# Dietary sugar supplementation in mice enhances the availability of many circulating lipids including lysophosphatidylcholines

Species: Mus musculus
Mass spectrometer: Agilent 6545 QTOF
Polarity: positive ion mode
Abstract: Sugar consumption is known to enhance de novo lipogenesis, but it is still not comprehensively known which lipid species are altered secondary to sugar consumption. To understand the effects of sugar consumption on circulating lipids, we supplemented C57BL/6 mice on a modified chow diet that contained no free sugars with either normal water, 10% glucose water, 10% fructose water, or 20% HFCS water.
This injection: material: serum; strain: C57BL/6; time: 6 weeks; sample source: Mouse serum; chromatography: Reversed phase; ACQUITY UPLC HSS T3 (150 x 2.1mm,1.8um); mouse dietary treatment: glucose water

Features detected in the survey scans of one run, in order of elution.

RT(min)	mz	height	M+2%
22.91	672.4	2.9e2	-
22.95	938.8	8.3e2	-
22.95	819.7	4.7e2	-
22.95	967.7	3.1e2	-
22.95	284.3	4.2e2	-
22.96	873.7	1.1e3	-
22.96	864.5	3.3e2	-
22.97	711.6	9.4e2	-
22.97	526.4	2.6e2	-
22.98	776.7	1.6e3	-
22.98	283.3	8.9e2	-
22.98	939.8	5.9e2	-
22.99	706.6	9.4e2	-
22.99	915.7	5.9e2	-
22.99	689.6	3.4e2	-
23.00	367.3	7.1e2	-
23.00	745.8	4.5e2	-
23.00	978.8	1.1e3	-
23.00	849.7	6.0e2	-
23.00	712.6	5.8e2	-
23.00	792.7	4.9e2	-
23.01	777.7	1.2e3	-
23.01	932.8	4.4e2	-
23.03	849.7	6.1e2	-
23.04	790.7	7.1e2	-
23.04	1043.9	3.4e2	-
23.04	762.6	3.2e2	-
23.05	997.8	1.4e3	23
23.05	993.7	4.3e2	-
23.05	1002.8	3.6e2	-
23.05	991.7	8.9e2	-
23.06	1054.9	1.3e3	27
23.07	369.4	1.3e3	-
23.07	707.6	6.6e2	-
23.07	792.6	3.9e2	-
23.07	478.4	3.0e2	-
23.08	722.6	1.0e3	-
23.08	370.4	5.3e2	-
23.08	980.8	3.3e2	-
23.09	818.7	7.4e2	-
23.09	515.4	5.4e2	-
23.09	888.8	4.5e2	-
23.10	845.7	1.3e3	-
23.10	849.7	8.4e2	-
23.10	338.3	5.7e2	-
23.10	978.9	1.1e3	-
23.10	885.7	3.4e2	-
23.11	961.8	3.5e2	-
23.12	914.8	9.8e2	-
23.12	880.7	9.2e2	-
23.12	849.7	6.2e2	-
23.12	980.8	5.0e2	-
23.12	951.8	3.9e2	-
23.12	672.4	3.1e2	-
23.13	941.7	1.2e3	-
23.13	1022.8	5.7e2	-
23.13	908.7	5.3e2	-
23.15	752.7	4.8e2	-
23.15	983.7	3.6e2	-
23.15	976.8	3.6e2	-
23.15	1010.7	5.1e2	-
23.15	744.5	2.7e2	-
23.16	996.8	8.4e2	-
23.16	1019.8	3.3e2	-
23.17	1128.3	1.2e3	-
23.17	1155.3	8.0e2	-
23.17	930.8	3.1e2	-
23.18	1009.7	3.6e2	-
23.19	754.7	5.5e2	-
23.19	1011.7	3.2e2	-
23.20	967.7	9.5e2	-
23.20	1001.8	3.2e2	-
23.20	766.7	8.2e2	-
23.20	980.9	7.7e2	-
23.20	1036.7	4.4e2	-
23.21	682.6	6.7e2	-
23.21	936.6	3.7e2	-
23.22	700.6	4.9e2	-
23.22	687.6	4.8e2	-
23.22	768.7	3.8e2	-
23.24	770.7	5.0e2	-
23.25	743.6	5.7e2	-
23.25	487.4	4.0e2	-
23.25	808.7	3.6e2	-
23.28	820.7	8.0e2	-
23.29	738.6	1.1e3	-
23.29	283.3	8.6e2	-
23.29	917.7	8.9e2	-
23.29	794.7	7.6e2	-
23.29	908.8	5.4e2	-
23.29	792.6	3.5e2	-
23.30	937.8	3.8e2	-
23.31	826.7	7.1e2	-
23.31	515.4	5.8e2	-
23.31	864.7	5.0e2	-
23.31	987.7	4.1e2	-
23.31	959.7	3.6e2	-
23.33	904.8	8.5e2	-
23.34	825.7	1.2e3	-
23.34	998.8	9.7e2	-
